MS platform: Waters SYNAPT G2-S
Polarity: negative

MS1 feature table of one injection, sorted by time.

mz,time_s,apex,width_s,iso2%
337.038,811,3.7e2,9,-
132.868,811,3.7e2,17,-
342.833,811,3.7e2,10,-
336.028,811,3.3e2,8,-
612.741,811,3.0e2,10,-
456.782,811,2.9e2,10,-
186.873,811,2.9e2,10,-
206.973,811,2.8e2,19,-
167.006,811,2.8e2,7,-
231.931,811,2.7e2,13,-
622.702,811,2.6e2,9,-
538.744,811,2.6e2,7,-
440.948,811,2.5e2,7,-
248.864,811,2.4e2,13,-
421.796,811,2.3e2,7,-
422.979,812,1.9e3,7,-
340.834,812,1.6e3,11,-
180.899,812,1.4e3,8,-
326.829,812,1.0e3,6,-
310.856,812,9.4e2,8,-
303.860,812,8.2e2,9,-
215.991,812,7.5e2,9,-
213.976,812,7.2e2,7,-
173.997,812,5.5e2,7,-
182.896,812,5.5e2,8,-
170.870,812,5.1e2,7,-
308.862,812,5.0e2,8,-
184.877,812,4.9e2,8,-
292.867,812,4.1e2,11,-
337.857,812,3.8e2,11,-
556.724,812,3.7e2,7,-
231.014,812,3.5e2,9,-
148.899,812,3.2e2,13,-
187.942,812,3.2e2,20,-
472.761,812,3.1e2,6,-
410.802,812,3.0e2,9,-
414.740,812,2.7e2,9,-
138.906,812,2.6e2,6,-
440.757,812,2.6e2,6,-
152.895,813,2.5e3,33,-
